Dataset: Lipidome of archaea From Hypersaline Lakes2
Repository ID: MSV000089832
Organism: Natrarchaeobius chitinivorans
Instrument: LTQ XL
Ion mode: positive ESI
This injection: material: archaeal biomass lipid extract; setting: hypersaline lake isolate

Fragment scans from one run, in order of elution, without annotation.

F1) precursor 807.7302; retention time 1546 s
357.313 : 0.68,
373.355 : 0.96,
527.465 : 0.64,
653.507 : 1.00,
654.644 : 0.46,
733.663 : 0.70,
734.781 : 0.34,
789.666 : 0.58,
790.682 : 0.33,
805.632 : 0.34

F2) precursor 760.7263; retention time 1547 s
265.224 : 0.03,
285.310 : 0.04,
309.221 : 0.04,
329.279 : 0.05,
547.423 : 0.06,
617.721 : 0.08,
618.656 : 0.04,
743.460 : 1.00,
744.526 : 0.43,
745.596 : 0.05

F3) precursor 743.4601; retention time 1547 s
177.185 : 0.55,
255.291 : 0.62,
265.260 : 0.55,
285.305 : 0.76,
309.211 : 0.62,
329.188 : 0.93,
353.288 : 0.41,
547.458 : 1.00,
655.500 : 0.57,
699.571 : 0.55

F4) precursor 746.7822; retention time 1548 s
315.372 : 0.04,
547.472 : 0.11,
563.637 : 0.08,
603.681 : 0.79,
604.696 : 0.31,
605.619 : 0.13,
606.758 : 0.04,
729.606 : 1.00,
730.557 : 0.32,
731.623 : 0.05

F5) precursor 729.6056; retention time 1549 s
221.179 : 0.41,
265.254 : 0.26,
271.279 : 0.22,
309.181 : 0.25,
315.287 : 0.27,
353.263 : 0.25,
397.345 : 0.20,
547.321 : 1.00,
641.456 : 0.23,
685.654 : 0.30

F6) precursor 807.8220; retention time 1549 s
339.379 : 0.31,
357.272 : 0.71,
373.362 : 0.79,
527.543 : 0.74,
653.504 : 1.00,
654.637 : 0.37,
733.675 : 0.72,
788.783 : 0.34,
789.759 : 0.48,
805.595 : 0.40

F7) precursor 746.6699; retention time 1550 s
353.258 : 0.03,
547.355 : 0.07,
563.671 : 0.05,
603.599 : 1.00,
604.631 : 0.41,
605.723 : 0.15,
606.785 : 0.03,
727.796 : 0.03,
729.479 : 0.68,
730.514 : 0.27

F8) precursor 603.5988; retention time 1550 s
121.072 : 0.15,
135.163 : 0.33,
149.113 : 0.29,
237.284 : 0.13,
251.306 : 0.65,
307.309 : 0.26,
335.400 : 1.00,
353.412 : 0.13,
529.639 : 0.39,
547.652 : 0.16

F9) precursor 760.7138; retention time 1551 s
285.350 : 0.03,
329.198 : 0.05,
378.451 : 0.11,
406.459 : 0.15,
547.341 : 0.05,
617.716 : 0.12,
618.730 : 0.05,
743.498 : 1.00,
744.507 : 0.42,
745.684 : 0.05

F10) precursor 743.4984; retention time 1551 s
177.168 : 0.38,
221.265 : 0.36,
255.314 : 1.00,
265.130 : 0.42,
285.255 : 0.52,
309.319 : 0.33,
329.188 : 0.60,
547.499 : 0.61,
655.587 : 0.46,
699.544 : 0.34

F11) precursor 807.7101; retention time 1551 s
211.121 : 0.28,
357.252 : 0.64,
373.354 : 0.70,
509.407 : 0.33,
527.506 : 0.63,
653.589 : 1.00,
654.753 : 0.35,
733.701 : 0.63,
789.628 : 0.52,
805.674 : 0.41

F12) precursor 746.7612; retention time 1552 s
397.296 : 0.02,
406.461 : 0.02,
547.461 : 0.06,
563.520 : 0.02,
603.649 : 1.00,
604.611 : 0.44,
605.553 : 0.14,
606.696 : 0.02,
729.538 : 0.54,
730.497 : 0.21
